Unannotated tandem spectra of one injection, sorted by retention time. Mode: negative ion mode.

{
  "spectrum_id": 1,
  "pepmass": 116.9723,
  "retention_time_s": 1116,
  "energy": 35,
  "mzs": [59.0134,62.0211,73.0290,89.0672],
  "intensities": [100,42,71,39]
}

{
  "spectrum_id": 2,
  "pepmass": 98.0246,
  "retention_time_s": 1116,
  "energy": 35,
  "mzs": [88.9234,89.9041],
  "intensities": [85,100]
}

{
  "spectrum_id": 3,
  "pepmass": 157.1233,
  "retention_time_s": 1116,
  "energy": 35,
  "mzs": [59.0135],
  "intensities": [100]
}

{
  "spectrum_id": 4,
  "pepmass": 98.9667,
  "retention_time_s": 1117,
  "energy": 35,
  "mzs": [55.8711,60.9928,65.0790,79.0327,79.4180,79.4235,89.4493,92.7797,93.6174],
  "intensities": [19,100,19,20,31,21,18,20,20]
}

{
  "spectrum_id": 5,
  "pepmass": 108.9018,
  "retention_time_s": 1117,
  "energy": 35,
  "mzs": [50.7255,52.0003,53.9880,55.1365,55.2836,56.9545,61.1713,64.7410,66.3752,105.6340],
  "intensities": [81,100,91,87,77,89,83,88,92,86]
}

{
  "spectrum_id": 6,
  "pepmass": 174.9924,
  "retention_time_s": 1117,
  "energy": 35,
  "mzs": [59.0135,82.9006,105.0672,158.0326],
  "intensities": [100,17,18,17]
}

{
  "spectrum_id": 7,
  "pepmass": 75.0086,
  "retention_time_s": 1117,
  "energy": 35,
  "mzs": [51.2668,51.4960,55.8311,65.2308,66.4981,69.3458,72.6895,75.0082],
  "intensities": [33,35,36,37,36,37,36,100]
}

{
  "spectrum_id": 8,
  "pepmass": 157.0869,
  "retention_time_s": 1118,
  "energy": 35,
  "mzs": [59.0135],
  "intensities": [100]
}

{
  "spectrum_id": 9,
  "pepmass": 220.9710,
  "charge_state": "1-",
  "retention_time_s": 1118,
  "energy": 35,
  "mzs": [52.0566,59.0134,61.0713,73.9128,82.0702,117.9490,166.9832],
  "intensities": [47,100,44,50,42,51,93]
}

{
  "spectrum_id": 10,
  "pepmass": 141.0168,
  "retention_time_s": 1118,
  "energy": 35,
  "mzs": [59.0135],
  "intensities": [100]
}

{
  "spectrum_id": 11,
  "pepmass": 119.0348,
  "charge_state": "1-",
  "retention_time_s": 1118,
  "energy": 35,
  "mzs": [59.0135],
  "intensities": [100]
}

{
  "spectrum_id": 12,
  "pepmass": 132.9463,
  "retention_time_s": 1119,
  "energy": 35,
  "mzs": [59.0135,75.9854,79.8709,95.0087],
  "intensities": [100,13,15,15]
}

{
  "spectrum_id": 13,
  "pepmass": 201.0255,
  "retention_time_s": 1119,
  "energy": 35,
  "mzs": [59.0135,115.0775,146.9162,192.2105],
  "intensities": [100,11,9,10]
}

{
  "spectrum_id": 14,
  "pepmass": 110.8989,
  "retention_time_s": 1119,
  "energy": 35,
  "mzs": [50.9898,59.8192,66.4413,73.9974,82.4427,100.1530],
  "intensities": [81,78,93,100,79,94]
}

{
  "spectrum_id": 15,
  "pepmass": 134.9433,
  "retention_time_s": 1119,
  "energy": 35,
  "mzs": [59.0134,87.9983,99.9252,99.9930,131.8625],
  "intensities": [100,38,57,39,46]
}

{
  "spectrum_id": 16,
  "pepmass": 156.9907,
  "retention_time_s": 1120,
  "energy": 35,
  "mzs": [59.0135],
  "intensities": [100]
}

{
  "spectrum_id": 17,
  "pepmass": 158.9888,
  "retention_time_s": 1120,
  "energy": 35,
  "mzs": [59.0135,60.0167,61.0176],
  "intensities": [100,5,4]
}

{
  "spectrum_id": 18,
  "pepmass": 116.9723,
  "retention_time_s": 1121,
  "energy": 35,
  "mzs": [59.0133,73.0291,75.0080,80.0184,86.9321,99.9252,105.9155,114.1527],
  "intensities": [100,81,48,39,33,57,31,28]
}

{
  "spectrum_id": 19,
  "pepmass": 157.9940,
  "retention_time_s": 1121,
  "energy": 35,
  "mzs": [59.0135,60.0168],
  "intensities": [100,25]
}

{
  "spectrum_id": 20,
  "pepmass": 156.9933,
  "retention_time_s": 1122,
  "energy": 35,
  "mzs": [59.0135],
  "intensities": [100]
}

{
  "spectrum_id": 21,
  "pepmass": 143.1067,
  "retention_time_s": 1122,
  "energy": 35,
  "mzs": [59.0135,80.9164,143.1071],
  "intensities": [100,7,21]
}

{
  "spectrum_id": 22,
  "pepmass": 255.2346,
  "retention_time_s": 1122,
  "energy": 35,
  "mzs": [59.0135,156.9903,255.2326],
  "intensities": [100,5,52]
}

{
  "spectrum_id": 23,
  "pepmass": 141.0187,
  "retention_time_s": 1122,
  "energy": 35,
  "mzs": [59.0135],
  "intensities": [100]
}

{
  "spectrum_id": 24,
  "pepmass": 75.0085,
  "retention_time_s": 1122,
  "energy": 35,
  "mzs": [50.4609,52.5760,55.4900,65.1953,69.1518,75.0083],
  "intensities": [32,38,45,41,43,100]
}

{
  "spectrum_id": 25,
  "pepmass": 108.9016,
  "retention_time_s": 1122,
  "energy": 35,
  "mzs": [69.0055,76.9760,89.1116],
  "intensities": [84,100,85]
}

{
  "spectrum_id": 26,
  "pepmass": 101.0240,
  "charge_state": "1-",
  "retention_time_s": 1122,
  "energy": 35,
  "mzs": [56.5429,60.5208,63.4078,66.6430,74.8518,81.5356,84.2409,84.6539,90.5055],
  "intensities": [91,100,94,92,76,100,92,94,92]
}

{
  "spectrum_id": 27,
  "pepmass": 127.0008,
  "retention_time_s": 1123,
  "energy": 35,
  "mzs": [57.0430,59.0135,86.0436,103.0062],
  "intensities": [20,100,18,19]
}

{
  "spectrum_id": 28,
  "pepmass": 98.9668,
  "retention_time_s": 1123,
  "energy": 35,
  "mzs": [54.7391,57.5744,59.0134,60.9926,65.4656,68.6007,74.0619,87.1586,91.6087],
  "intensities": [28,28,61,100,29,31,28,27,32]
}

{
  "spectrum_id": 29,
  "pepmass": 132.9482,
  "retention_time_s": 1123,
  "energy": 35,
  "mzs": [57.9154,59.0135,95.8756,97.8780],
  "intensities": [15,100,16,15]
}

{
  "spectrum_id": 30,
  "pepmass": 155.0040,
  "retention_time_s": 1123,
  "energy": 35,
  "mzs": [59.0135],
  "intensities": [100]
}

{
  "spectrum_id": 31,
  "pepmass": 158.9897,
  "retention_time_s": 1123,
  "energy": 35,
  "mzs": [59.0135,60.0168],
  "intensities": [100,4]
}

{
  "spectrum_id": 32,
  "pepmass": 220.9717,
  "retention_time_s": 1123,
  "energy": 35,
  "mzs": [52.9427,53.0447,59.0133,71.9231,129.1710,148.0525,149.9833,149.9896,150.0083,160.1905,166.9834],
  "intensities": [79,60,78,74,81,70,78,83,81,70,100]
}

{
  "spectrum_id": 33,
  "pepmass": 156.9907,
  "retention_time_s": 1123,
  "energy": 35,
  "mzs": [59.0135],
  "intensities": [100]
}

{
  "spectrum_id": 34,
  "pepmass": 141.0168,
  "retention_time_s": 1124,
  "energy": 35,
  "mzs": [59.0135],
  "intensities": [100]
}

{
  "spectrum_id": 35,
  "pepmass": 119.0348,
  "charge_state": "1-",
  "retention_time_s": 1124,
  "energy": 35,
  "mzs": [59.0135],
  "intensities": [100]
}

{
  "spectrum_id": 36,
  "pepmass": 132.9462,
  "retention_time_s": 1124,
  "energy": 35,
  "mzs": [52.2711,52.5947,55.9495,59.0135,69.7163,76.6837,99.7525],
  "intensities": [15,15,17,100,22,19,17]
}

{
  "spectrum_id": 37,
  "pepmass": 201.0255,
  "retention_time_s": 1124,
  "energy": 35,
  "mzs": [59.0135,69.0032,82.9229,89.1053,90.9085],
  "intensities": [100,10,10,12,12]
}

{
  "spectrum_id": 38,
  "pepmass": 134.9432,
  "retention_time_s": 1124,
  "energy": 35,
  "mzs": [59.0134,63.5299,63.9563,75.3050,76.2010,86.4521,92.8323],
  "intensities": [100,52,45,47,47,47,51]
}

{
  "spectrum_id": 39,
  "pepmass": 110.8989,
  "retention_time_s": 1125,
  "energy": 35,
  "mzs": [60.4549,60.4748,65.1799,70.5079,70.5712,104.3890],
  "intensities": [85,82,77,83,100,92]
}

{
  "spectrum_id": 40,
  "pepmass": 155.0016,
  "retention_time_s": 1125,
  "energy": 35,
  "mzs": [59.0135],
  "intensities": [100]
}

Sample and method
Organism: Vibrio cholerae
Acquired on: Thermo Fusion Orbitrap
Material: bacterial cells
Strain: N16961 background
Method: hilic neg
Sample: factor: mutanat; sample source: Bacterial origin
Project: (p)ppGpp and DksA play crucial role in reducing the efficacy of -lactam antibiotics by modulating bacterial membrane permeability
